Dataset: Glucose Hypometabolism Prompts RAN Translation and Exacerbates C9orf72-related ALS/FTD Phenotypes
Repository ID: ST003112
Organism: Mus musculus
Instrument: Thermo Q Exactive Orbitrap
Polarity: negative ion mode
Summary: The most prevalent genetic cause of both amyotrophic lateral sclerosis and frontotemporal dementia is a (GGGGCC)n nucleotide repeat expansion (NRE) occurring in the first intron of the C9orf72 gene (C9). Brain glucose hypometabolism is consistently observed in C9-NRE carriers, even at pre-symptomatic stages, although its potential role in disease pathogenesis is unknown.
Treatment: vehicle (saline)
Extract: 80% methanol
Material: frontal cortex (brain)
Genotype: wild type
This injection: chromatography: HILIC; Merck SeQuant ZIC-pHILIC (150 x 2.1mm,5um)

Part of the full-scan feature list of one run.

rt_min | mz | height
11.70 | 89.047 | 3.0e4
11.70 | 128.074 | 2.6e4
11.70 | 112.012 | 2.2e4
11.72 | 275.125 | 1.8e5
11.72 | 337.077 | 1.1e5
11.72 | 260.088 | 1.0e5
11.72 | 558.132 | 6.6e4
11.72 | 232.979 | 6.5e4
11.72 | 353.072 | 5.4e4
11.72 | 158.910 | 4.2e4
11.72 | 119.025 | 3.7e4
11.72 | 167.035 | 3.2e4
11.72 | 150.020 | 3.2e4
11.72 | 298.001 | 2.8e4
11.72 | 175.061 | 2.7e4
11.74 | 258.038 | 2.7e5
11.74 | 170.997 | 1.4e5
11.74 | 99.045 | 1.1e5
11.74 | 448.113 | 9.5e4
11.74 | 266.088 | 9.2e4
11.74 | 560.080 | 9.2e4
11.74 | 133.014 | 7.8e4
11.74 | 163.025 | 5.3e4
11.74 | 282.076 | 4.6e4
11.74 | 164.035 | 3.8e4
11.74 | 247.039 | 3.8e4
11.74 | 119.030 | 3.6e4
11.74 | 187.097 | 3.6e4
11.74 | 155.071 | 3.5e4
11.74 | 150.056 | 3.2e4
11.74 | 87.020 | 3.1e4
11.74 | 349.094 | 3.0e4
11.74 | 215.994 | 2.7e4
11.74 | 205.071 | 2.3e4
11.74 | 119.069 | 2.1e4
11.74 | 167.046 | 2.1e4
11.76 | 360.070 | 2.8e5
11.76 | 405.043 | 1.4e5
11.76 | 98.967 | 7.9e4
11.76 | 125.900 | 7.9e4
11.76 | 418.076 | 5.6e4
11.76 | 390.981 | 5.0e4
11.76 | 401.057 | 4.9e4
11.76 | 533.032 | 4.6e4
11.76 | 154.087 | 4.0e4
11.76 | 475.026 | 3.7e4
11.76 | 150.002 | 3.6e4
11.76 | 381.031 | 3.2e4
11.76 | 115.015 | 2.8e4
11.76 | 155.035 | 2.7e4
11.76 | 503.057 | 2.6e4
11.76 | 138.056 | 2.5e4
11.76 | 140.046 | 2.4e4
11.76 | 119.001 | 2.2e4
11.76 | 159.102 | 2.0e4
11.78 | 306.989 | 2.2e5
11.78 | 326.961 | 2.1e5
11.78 | 361.018 | 2.1e5
11.78 | 333.059 | 1.8e5
11.78 | 200.056 | 1.6e5
11.78 | 478.090 | 1.5e5
11.78 | 212.962 | 1.3e5
11.78 | 421.039 | 1.0e5
11.78 | 351.069 | 1.0e5
11.78 | 362.049 | 9.6e4
11.78 | 384.966 | 8.4e4
11.78 | 282.999 | 7.8e4
11.78 | 318.059 | 7.5e4
11.78 | 392.013 | 7.4e4
11.78 | 445.051 | 6.8e4
11.78 | 554.114 | 6.4e4
11.78 | 270.968 | 6.4e4
11.78 | 151.061 | 5.9e4
11.78 | 419.023 | 5.1e4
11.78 | 383.046 | 5.0e4
11.78 | 102.028 | 4.9e4
11.78 | 147.020 | 4.2e4
11.78 | 376.065 | 4.1e4
11.78 | 372.971 | 4.0e4
11.78 | 194.906 | 3.7e4
11.78 | 183.008 | 3.5e4
11.78 | 99.020 | 3.3e4
11.78 | 230.973 | 3.2e4
11.78 | 288.979 | 2.9e4
11.78 | 117.075 | 2.7e4
11.78 | 149.024 | 2.5e4
11.78 | 134.025 | 1.9e4
11.80 | 459.031 | 2.7e5
11.80 | 211.001 | 2.3e5
11.80 | 381.044 | 1.8e5
11.80 | 311.015 | 8.7e4
11.80 | 536.095 | 8.4e4
11.80 | 402.987 | 7.5e4
11.80 | 460.992 | 4.8e4
11.80 | 334.007 | 4.5e4
11.80 | 404.938 | 3.9e4
11.80 | 439.049 | 3.6e4
11.80 | 218.030 | 3.4e4
11.80 | 332.986 | 3.4e4
11.80 | 138.980 | 2.8e4
11.80 | 109.029 | 2.7e4
11.80 | 116.983 | 2.6e4
11.80 | 151.026 | 2.5e4
11.82 | 253.009 | 8.4e4
11.82 | 233.078 | 7.2e4
11.82 | 139.051 | 3.6e4
11.82 | 256.991 | 3.3e4
11.82 | 100.985 | 3.0e4
11.82 | 423.007 | 2.9e4
11.84 | 221.060 | 1.8e5
11.84 | 366.068 | 1.6e5
11.84 | 364.052 | 6.7e4
11.84 | 209.009 | 2.7e4
11.86 | 665.214 | 4.6e4
11.86 | 86.025 | 3.9e4
11.88 | 157.014 | 8.9e4
11.88 | 228.028 | 8.6e4
11.88 | 368.036 | 8.4e4
11.88 | 315.060 | 6.8e4
11.88 | 237.124 | 4.3e4
11.90 | 426.042 | 1.7e5
11.92 | 372.074 | 2.2e5
11.92 | 253.050 | 1.7e5
11.92 | 337.042 | 8.9e4
11.92 | 117.056 | 8.6e4
11.94 | 196.023 | 2.0e5
11.94 | 72.009 | 3.4e4
11.98 | 96.993 | 1.4e5
11.98 | 252.018 | 9.2e4
11.98 | 373.075 | 4.4e4
11.98 | 272.008 | 4.1e4
12.00 | 71.014 | 3.0e5
12.00 | 387.045 | 2.0e5
12.00 | 207.051 | 2.0e5
12.00 | 498.076 | 1.3e5
12.00 | 385.129 | 3.9e4
12.02 | 131.035 | 2.8e5
12.02 | 142.051 | 1.9e5
12.02 | 568.100 | 1.3e5
12.02 | 70.030 | 1.3e5
12.04 | 174.008 | 2.2e5
12.04 | 179.014 | 1.3e5
12.04 | 71.012 | 6.0e4
12.06 | 111.020 | 3.0e5
12.06 | 174.070 | 2.9e5
12.06 | 174.289 | 2.4e5
12.06 | 156.998 | 1.0e5
12.06 | 351.094 | 7.2e4
12.08 | 105.019 | 1.6e5
12.08 | 151.051 | 7.5e4
12.08 | 152.035 | 7.4e4
12.08 | 164.071 | 6.9e4
12.08 | 166.054 | 6.8e4
12.08 | 113.044 | 5.5e4
12.08 | 153.020 | 5.3e4
12.08 | 154.062 | 5.2e4
12.10 | 154.015 | 2.8e5
12.10 | 174.062 | 2.2e5
12.10 | 623.052 | 1.1e5
12.10 | 147.020 | 5.2e4
12.12 | 613.140 | 9.4e4
12.12 | 169.062 | 3.3e4
12.14 | 122.025 | 2.0e5
12.14 | 243.027 | 1.6e5
12.14 | 141.030 | 6.0e4
12.14 | 166.051 | 4.5e4
12.14 | 258.038 | 3.9e4
12.16 | 113.036 | 4.6e4
12.16 | 642.084 | 4.3e4
12.16 | 256.991 | 4.3e4
12.16 | 163.040 | 4.3e4
12.16 | 174.992 | 3.8e4
12.16 | 425.983 | 3.5e4
12.16 | 174.093 | 3.1e4
12.16 | 157.014 | 3.1e4
12.16 | 159.103 | 2.9e4
12.18 | 123.902 | 1.6e5
12.18 | 239.034 | 1.5e5
12.18 | 127.004 | 6.1e4
12.18 | 127.040 | 6.0e4
12.18 | 232.979 | 5.5e4
12.18 | 324.945 | 5.2e4
12.18 | 393.053 | 3.3e4
12.18 | 157.006 | 2.9e4
12.18 | 165.030 | 2.7e4
12.20 | 187.025 | 5.7e4
12.20 | 504.077 | 3.6e4
12.20 | 179.045 | 3.4e4
12.20 | 448.004 | 3.3e4
12.20 | 100.985 | 3.0e4
12.20 | 157.062 | 2.7e4
12.20 | 161.035 | 2.3e4
12.22 | 302.533 | 2.5e5
12.22 | 366.068 | 1.9e5
12.22 | 242.080 | 4.7e4
12.22 | 278.026 | 4.3e4
12.22 | 173.082 | 4.1e4
12.22 | 803.105 | 3.7e4
12.22 | 200.056 | 3.6e4
12.22 | 260.089 | 3.6e4
12.22 | 372.970 | 3.6e4
12.22 | 173.045 | 3.0e4
12.22 | 189.040 | 2.9e4
12.22 | 467.035 | 2.8e4
12.22 | 129.032 | 2.6e4
12.24 | 384.078 | 9.9e4
12.24 | 522.087 | 9.5e4
12.24 | 628.055 | 8.1e4
12.24 | 369.022 | 5.0e4
12.24 | 618.085 | 4.3e4
12.24 | 95.025 | 4.0e4
12.24 | 390.981 | 3.7e4
12.24 | 203.104 | 2.8e4
12.24 | 185.057 | 2.7e4
12.24 | 348.006 | 2.7e4
12.24 | 138.031 | 2.3e4
12.24 | 132.982 | 2.2e4
12.24 | 130.042 | 2.1e4
12.26 | 231.027 | 8.6e4
12.26 | 221.066 | 6.1e4
12.26 | 100.040 | 2.9e4
12.26 | 361.018 | 2.6e4
12.26 | 166.014 | 2.3e4
12.26 | 83.014 | 2.1e4
12.29 | 331.984 | 2.0e5
12.29 | 293.999 | 8.0e4
12.29 | 115.076 | 5.1e4
12.29 | 101.061 | 4.6e4
12.29 | 135.050 | 2.8e4
12.29 | 256.236 | 2.5e4
12.29 | 401.057 | 2.1e4
12.31 | 189.004 | 6.6e4
12.31 | 247.039 | 5.5e4
12.31 | 421.039 | 4.5e4
12.31 | 83.025 | 4.0e4
12.31 | 128.040 | 3.3e4
12.31 | 180.059 | 2.9e4
12.31 | 137.986 | 2.7e4
12.31 | 401.130 | 2.1e4
12.33 | 402.995 | 1.9e5
12.33 | 266.968 | 1.4e5
12.33 | 202.036 | 7.0e4
12.33 | 542.993 | 6.0e4
12.33 | 253.050 | 5.4e4
12.33 | 523.998 | 5.0e4
12.33 | 364.944 | 4.4e4
12.33 | 202.072 | 4.0e4
12.33 | 128.010 | 1.9e4
12.35 | 369.994 | 1.9e5
12.35 | 192.023 | 1.0e5
12.35 | 159.030 | 7.4e4
12.35 | 260.023 | 4.8e4
12.35 | 108.045 | 4.2e4
12.37 | 485.101 | 1.0e5
12.37 | 308.057 | 8.5e4
12.37 | 169.087 | 6.1e4
12.37 | 151.061 | 5.3e4
12.37 | 96.960 | 4.8e4
12.37 | 158.046 | 4.3e4
12.37 | 386.973 | 4.3e4
12.37 | 168.030 | 4.0e4
12.37 | 154.051 | 4.0e4
12.37 | 268.983 | 3.6e4
12.37 | 428.856 | 3.2e4
12.37 | 139.980 | 3.0e4
12.37 | 314.993 | 2.6e4
12.37 | 129.031 | 2.2e4
12.37 | 139.040 | 2.1e4
12.39 | 424.965 | 2.4e5
12.39 | 178.940 | 1.9e5
12.39 | 237.988 | 1.5e5
12.39 | 100.004 | 6.7e4
12.39 | 94.990 | 5.8e4
12.39 | 242.047 | 4.6e4
12.39 | 116.934 | 4.4e4
12.39 | 448.911 | 4.3e4
12.39 | 254.034 | 3.7e4
12.39 | 163.015 | 2.6e4
12.39 | 246.073 | 2.4e4
12.39 | 101.036 | 2.3e4
12.39 | 119.000 | 2.2e4
12.41 | 148.033 | 2.7e5
12.41 | 134.943 | 1.4e5
12.41 | 198.918 | 1.3e5
12.41 | 140.976 | 1.1e5
12.41 | 398.886 | 9.9e4
12.41 | 684.831 | 7.8e4
12.41 | 175.946 | 7.1e4
12.41 | 652.755 | 5.9e4
12.41 | 286.981 | 5.9e4
12.41 | 546.888 | 4.4e4
12.41 | 334.975 | 4.3e4
12.41 | 522.942 | 3.9e4
12.41 | 138.980 | 3.9e4
12.41 | 73.233 | 3.0e4
12.41 | 298.069 | 2.7e4
12.43 | 586.854 | 1.7e5
12.43 | 158.925 | 1.5e5
12.43 | 420.021 | 1.5e5
12.43 | 404.053 | 9.5e4
12.43 | 496.863 | 8.8e4
12.43 | 91.029 | 4.5e4
12.43 | 226.012 | 3.8e4
12.43 | 732.723 | 3.3e4
12.43 | 782.808 | 2.8e4
12.43 | 538.819 | 2.6e4
12.45 | 194.939 | 2.6e5
12.45 | 96.944 | 1.8e5
12.45 | 195.016 | 1.2e5
12.45 | 147.023 | 7.8e4
12.45 | 322.000 | 7.1e4
12.45 | 292.910 | 6.7e4
12.45 | 608.836 | 6.2e4
12.45 | 121.039 | 5.4e4
12.45 | 187.001 | 5.1e4
12.45 | 392.904 | 5.0e4
12.45 | 110.036 | 4.3e4
12.45 | 232.902 | 4.3e4
12.45 | 330.879 | 3.4e4
12.45 | 397.889 | 3.1e4
12.45 | 89.046 | 2.5e4
12.45 | 155.071 | 2.5e4
12.45 | 490.882 | 2.0e4
12.47 | 99.009 | 2.8e5
12.47 | 125.900 | 6.4e4
12.47 | 141.019 | 5.6e4
12.47 | 219.062 | 3.0e4
12.47 | 223.082 | 2.2e4
12.47 | 119.001 | 2.1e4
12.50 | 96.973 | 2.8e5
12.50 | 173.009 | 1.7e5
12.50 | 214.996 | 1.2e5
12.50 | 454.976 | 6.8e4
12.50 | 131.091 | 6.7e4
12.50 | 131.071 | 4.2e4
12.50 | 146.982 | 3.4e4
12.50 | 296.982 | 3.4e4
12.50 | 234.007 | 3.2e4
12.50 | 177.940 | 3.0e4
12.50 | 142.014 | 2.6e4
12.50 | 89.002 | 2.4e4
12.50 | 113.044 | 2.3e4
12.50 | 158.127 | 2.1e4
12.52 | 252.018 | 2.9e5
12.52 | 103.040 | 1.5e5
12.52 | 510.859 | 1.3e5
12.52 | 252.992 | 1.1e5
12.52 | 270.986 | 4.5e4
12.52 | 706.812 | 3.4e4
12.52 | 342.983 | 3.2e4
12.52 | 150.056 | 2.8e4
12.52 | 152.072 | 2.7e4
12.52 | 215.994 | 2.7e4
12.52 | 166.014 | 2.4e4
12.54 | 303.053 | 1.7e5
12.54 | 289.115 | 1.1e5
12.54 | 117.023 | 8.2e4
12.54 | 135.045 | 7.2e4
12.54 | 363.038 | 6.2e4
12.54 | 302.056 | 5.5e4
12.54 | 198.959 | 5.2e4
12.54 | 184.061 | 3.9e4
12.54 | 261.038 | 3.1e4
12.54 | 314.993 | 3.0e4
12.54 | 256.236 | 2.9e4
12.54 | 199.170 | 2.7e4
12.54 | 240.970 | 2.7e4
12.54 | 158.910 | 2.4e4
12.54 | 436.827 | 2.2e4
12.56 | 304.991 | 8.9e4
12.56 | 189.051 | 5.6e4
12.56 | 117.052 | 4.8e4
12.56 | 312.977 | 3.7e4
12.56 | 113.061 | 2.4e4
12.56 | 176.951 | 2.2e4
12.58 | 190.018 | 1.6e5
12.58 | 88.988 | 4.2e4
12.58 | 185.082 | 4.1e4
12.58 | 251.996 | 3.5e4
12.58 | 115.015 | 3.4e4
12.58 | 128.030 | 3.3e4
12.58 | 254.959 | 3.3e4
12.58 | 387.092 | 2.6e4
12.58 | 192.067 | 2.5e4
12.60 | 96.973 | 1.7e5
12.60 | 279.566 | 9.3e4
12.60 | 119.039 | 3.2e4
12.60 | 152.996 | 2.8e4
12.60 | 125.047 | 2.7e4
12.60 | 152.046 | 2.3e4
12.60 | 227.202 | 2.2e4
12.60 | 444.091 | 2.1e4
12.60 | 185.057 | 2.1e4
12.60 | 170.082 | 2.1e4
12.60 | 83.014 | 1.9e4
12.60 | 370.978 | 1.8e4
12.62 | 135.945 | 1.1e5
12.62 | 287.995 | 9.0e4
12.62 | 534.804 | 5.8e4
12.62 | 632.781 | 4.6e4
